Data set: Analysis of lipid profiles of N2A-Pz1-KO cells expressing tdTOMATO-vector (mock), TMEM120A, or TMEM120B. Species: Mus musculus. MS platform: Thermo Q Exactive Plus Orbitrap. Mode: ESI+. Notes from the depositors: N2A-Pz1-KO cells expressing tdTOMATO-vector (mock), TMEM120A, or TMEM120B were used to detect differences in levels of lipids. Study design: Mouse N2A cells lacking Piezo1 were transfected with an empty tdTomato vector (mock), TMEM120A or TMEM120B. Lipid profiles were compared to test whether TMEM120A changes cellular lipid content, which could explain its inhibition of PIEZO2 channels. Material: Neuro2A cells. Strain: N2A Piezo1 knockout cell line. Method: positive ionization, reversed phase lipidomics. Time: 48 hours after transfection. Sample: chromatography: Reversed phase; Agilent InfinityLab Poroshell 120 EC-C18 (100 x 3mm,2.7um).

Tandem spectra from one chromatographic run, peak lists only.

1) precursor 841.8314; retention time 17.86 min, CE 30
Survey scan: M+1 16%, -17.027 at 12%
71.0863; 100,
567.5594; 78,
568.5614; 65,
85.1016; 55,
97.0366; 52,
566.5565; 38,
539.5284; 25,
72.0896; 23,
238.1745; 12,
86.1049; 12,
184.1766; 11,
64.0369; 10

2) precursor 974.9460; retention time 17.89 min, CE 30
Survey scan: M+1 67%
102.1281; 100,
97.0404; 6,
97.0333; 6,
202.9384; 4,
202.9553; 2,
788.6957; 2

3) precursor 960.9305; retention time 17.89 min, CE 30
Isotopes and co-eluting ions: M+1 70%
88.1126; 100,
661.5982; 4,
95.0860; 3,
97.0384; 3,
81.0707; 2

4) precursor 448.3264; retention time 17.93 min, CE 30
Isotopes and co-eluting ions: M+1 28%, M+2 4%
88.1126; 100,
113.0599; 3,
149.0234; 2

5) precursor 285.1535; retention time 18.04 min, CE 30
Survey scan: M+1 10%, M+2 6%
158.9765; 100,
116.9663; 72,
159.0127; 41,
201.0597; 26,
243.1063; 25,
201.0232; 24,
243.0691; 24,
241.0906; 22,
140.9660; 17,
199.0443; 16,
156.9973; 15,
197.0280; 9,
183.0127; 5,
142.9820; 5,
97.0381; 5,
225.0598; 3,
185.0283; 3,
98.9558; 3,
109.1014; 3,
285.1558; 3

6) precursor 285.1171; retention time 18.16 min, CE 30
158.9764; 100,
116.9663; 78,
159.0127; 41,
201.0235; 31,
243.1063; 30,
243.0692; 27,
201.0597; 24,
241.0904; 23,
140.9658; 20,
199.0439; 18,
156.9974; 18,
197.0286; 10,
183.0132; 6,
225.0592; 4,
142.9819; 4,
181.9933; 4,
98.9560; 3,
97.0355; 3,
226.2293; 2,
109.1012; 2,
241.0679; 2

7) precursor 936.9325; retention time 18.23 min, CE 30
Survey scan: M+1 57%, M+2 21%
88.1126; 100,
663.6174; 5,
95.0858; 5,
71.0861; 3,
97.0391; 3,
691.6464; 3,
636.5961; 3,
635.5892; 3,
97.1016; 3,
81.0703; 3,
85.1016; 3,
550.4925; 3,
606.5499; 3,
97.0334; 2,
551.5004; 2,
109.1014; 2,
662.6141; 2,
83.0859; 2

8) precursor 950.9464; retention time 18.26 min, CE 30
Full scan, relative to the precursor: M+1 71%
102.1281; 100,
97.0336; 5,
202.2590; 4,
97.0404; 3,
74.0971; 2

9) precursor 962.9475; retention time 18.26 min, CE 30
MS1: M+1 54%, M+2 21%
88.1126; 100,
663.6211; 8,
662.6097; 6,
689.6326; 5,
95.0859; 5,
81.0705; 4,
97.1015; 3,
97.0373; 3,
578.5190; 3,
67.0550; 3,
69.0705; 2,
661.6037; 2,
688.6304; 2,
71.0860; 2,
576.5047; 2,
635.5940; 2,
109.1013; 2

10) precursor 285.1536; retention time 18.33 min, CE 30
158.9765; 100,
116.9663; 77,
159.0128; 41,
201.0232; 31,
243.0697; 28,
243.1066; 26,
241.0905; 24,
201.0596; 24,
199.0440; 18,
140.9659; 16,
156.9974; 15,
197.0288; 11,
142.9818; 5,
183.0132; 5,
225.0591; 4,
97.0376; 3,
285.1547; 3,
185.0294; 3,
181.9924; 3,
109.1012; 3,
98.9561; 3,
241.0678; 3

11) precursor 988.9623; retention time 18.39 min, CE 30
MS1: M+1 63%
88.1125; 100,
97.0386; 4,
872.0810; 3,
435.1336; 3,
313.0897; 3,
365.2281; 3,
606.5837; 3,
395.4585; 3,
307.8832; 3,
102.1278; 3,
190.9584; 2

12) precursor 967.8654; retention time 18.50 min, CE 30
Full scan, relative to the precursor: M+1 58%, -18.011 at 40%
967.8632; 100,
95.0861; 4,
71.0862; 3,
97.0351; 2,
689.6513; 2,
81.0703; 2,
577.5147; 2,
127.0184; 2,
97.1021; 2,
85.1021; 2,
100.0363; 2,
112.9315; 1,
108.8953; 1,
99.9176; 1

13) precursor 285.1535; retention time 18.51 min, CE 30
158.9765; 100,
116.9663; 70,
159.0128; 40,
201.0233; 33,
243.1066; 29,
201.0596; 27,
243.0699; 26,
241.0908; 20,
199.0439; 16,
156.9972; 15,
140.9657; 15,
197.0278; 9,
225.0600; 5,
142.9817; 3,
98.9561; 3,
183.0131; 3,
185.0285; 3,
268.0894; 2,
241.0682; 2,
97.0375; 2

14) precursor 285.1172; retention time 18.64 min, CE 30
158.9766; 100,
116.9664; 74,
159.0129; 39,
243.1065; 28,
201.0232; 26,
243.0696; 25,
241.0909; 23,
201.0599; 23,
199.0441; 20,
140.9659; 17,
156.9974; 17,
197.0286; 9,
225.0600; 5,
142.9817; 5,
183.0129; 4,
98.9561; 4,
185.0288; 3,
266.0866; 3,
102.1283; 2,
95.0858; 2,
153.8894; 2

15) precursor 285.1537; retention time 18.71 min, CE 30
158.9766; 100,
116.9663; 67,
159.0129; 39,
201.0231; 28,
243.1065; 27,
201.0598; 26,
243.0701; 24,
241.0910; 18,
140.9659; 16,
199.0444; 16,
156.9972; 15,
197.0280; 8,
183.0135; 6,
142.9819; 4,
185.0295; 4,
98.9563; 4,
163.0757; 3,
97.0344; 3,
57.0705; 3,
181.9922; 2,
225.0604; 2,
241.0693; 2

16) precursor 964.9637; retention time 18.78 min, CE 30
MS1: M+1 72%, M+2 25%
88.1126; 100,
97.0343; 13,
665.6340; 7,
691.6524; 6,
578.5224; 4,
97.0410; 4,
690.6384; 4,
81.0705; 4,
664.6318; 4,
97.1015; 3,
109.1014; 3,
577.5132; 3,
85.1020; 3,
579.5238; 3,
149.1328; 3,
173.9566; 2

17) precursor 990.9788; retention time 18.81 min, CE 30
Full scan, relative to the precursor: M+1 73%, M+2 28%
88.1126; 100,
691.6449; 9,
690.6420; 7,
689.6365; 4,
604.5311; 4,
95.0856; 4,
81.0703; 3,
97.0385; 3,
605.5461; 3,
71.0859; 3,
635.7056; 2,
323.0556; 2,
102.1276; 2

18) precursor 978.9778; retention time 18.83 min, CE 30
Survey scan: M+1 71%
102.1281; 100,
97.0391; 17,
74.0972; 4,
354.9494; 3,
501.0471; 3,
627.5586; 3,
90.9014; 3

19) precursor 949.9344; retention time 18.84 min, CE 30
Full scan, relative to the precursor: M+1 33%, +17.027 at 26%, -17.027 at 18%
85.1015; 100,
71.0861; 93,
97.0386; 67,
565.5427; 62,
650.6382; 59,
594.5695; 54,
72.0898; 50,
203.8791; 45,
139.9860; 44,
252.1877; 44,
402.7701; 44,
149.8057; 43,
648.4963; 42,
621.6059; 41,
128.9022; 40,
253.1907; 39,
157.8661; 38,
152.0024; 37

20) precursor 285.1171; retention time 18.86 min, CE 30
158.9765; 100,
116.9663; 76,
159.0128; 38,
201.0234; 30,
201.0597; 27,
243.0703; 26,
243.1064; 26,
241.0910; 25,
140.9657; 18,
199.0439; 18,
156.9974; 14,
197.0280; 9,
183.0128; 5,
225.0595; 4,
142.9819; 4,
98.9558; 3,
185.0282; 3,
199.0264; 2,
181.9924; 2

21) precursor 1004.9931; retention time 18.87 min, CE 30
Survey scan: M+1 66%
102.1281; 100,
71.8789; 18,
97.0362; 8,
81.0703; 3,
836.5384; 3,
943.2941; 3,
935.7202; 3,
151.0840; 3,
512.5184; 2

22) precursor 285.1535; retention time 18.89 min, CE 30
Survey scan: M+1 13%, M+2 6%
158.9765; 100,
116.9663; 72,
159.0128; 38,
243.1066; 30,
201.0231; 30,
243.0701; 27,
241.0907; 25,
201.0597; 23,
199.0437; 17,
140.9660; 17,
156.9971; 17,
197.0279; 8,
97.0362; 5,
225.0610; 5,
142.9819; 5,
185.0286; 4,
183.0124; 4,
285.1540; 3,
98.9560; 3,
181.9924; 3,
241.0678; 3,
139.9822; 2

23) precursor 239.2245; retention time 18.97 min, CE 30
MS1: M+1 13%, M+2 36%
102.1281; 100,
163.0751; 8,
105.0338; 7,
89.0601; 5,
59.0500; 5,
194.9962; 2,
154.9645; 2,
60.0814; 2

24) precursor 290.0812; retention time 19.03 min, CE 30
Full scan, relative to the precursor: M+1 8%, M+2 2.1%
205.9873; 100,
187.9765; 29,
248.0335; 17,
246.0189; 16,
198.2217; 6,
272.2570; 5,
145.9668; 5,
169.9658; 3,
187.0054; 2,
97.0345; 2,
97.0400; 2,
121.0463; 2

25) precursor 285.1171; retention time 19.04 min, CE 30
158.9765; 100,
116.9663; 72,
159.0127; 42,
243.1065; 29,
201.0230; 28,
243.0697; 26,
201.0595; 24,
241.0908; 23,
140.9659; 16,
199.0440; 16,
156.9971; 14,
197.0278; 8,
183.0127; 5,
185.0282; 5,
142.9816; 5,
225.0592; 3,
97.0346; 3,
181.9925; 2,
105.0334; 2,
173.1171; 2

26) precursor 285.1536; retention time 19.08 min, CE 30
158.9765; 100,
116.9663; 75,
159.0128; 40,
201.0233; 27,
243.1066; 25,
241.0909; 23,
243.0697; 22,
201.0596; 20,
156.9972; 18,
140.9660; 16,
199.0441; 13,
197.0282; 8,
183.0129; 6,
142.9816; 5,
97.0349; 4,
185.0288; 3,
98.9561; 3,
181.9925; 3,
285.1547; 3,
241.0668; 3,
225.0596; 2,
69.0704; 2

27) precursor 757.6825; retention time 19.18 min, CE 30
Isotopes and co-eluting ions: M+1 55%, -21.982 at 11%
757.6799; 100,
389.3395; 19,
97.0368; 16,
390.0978; 10,
679.3179; 10,
100.9576; 8,
82.1180; 8

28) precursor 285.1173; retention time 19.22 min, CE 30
158.9765; 100,
116.9664; 75,
159.0127; 42,
243.0693; 28,
201.0233; 25,
243.1067; 25,
201.0597; 24,
241.0904; 24,
199.0442; 17,
156.9974; 17,
140.9660; 13,
197.0281; 11,
183.0135; 5,
142.9819; 5,
185.0292; 5,
225.0595; 3,
98.9559; 3,
241.0677; 3,
97.0372; 3,
109.1017; 2,
181.9928; 2

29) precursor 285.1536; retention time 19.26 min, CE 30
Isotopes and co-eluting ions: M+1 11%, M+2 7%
158.9765; 100,
116.9663; 74,
159.0127; 39,
201.0231; 27,
243.0700; 25,
241.0908; 25,
243.1063; 25,
201.0598; 24,
140.9660; 18,
156.9972; 17,
199.0440; 16,
197.0283; 7,
97.0370; 5,
225.0606; 5,
142.9819; 5,
183.0131; 5,
139.9821; 3,
160.9814; 2,
241.0685; 2

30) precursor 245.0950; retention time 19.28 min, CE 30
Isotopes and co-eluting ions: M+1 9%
118.9545; 100,
161.0012; 19,
80.9484; 10,
174.9801; 10,
104.9926; 6,
227.1837; 5,
203.0482; 4,
215.0113; 3,
188.9587; 3,
134.9490; 2,
245.0976; 2,
97.0354; 2
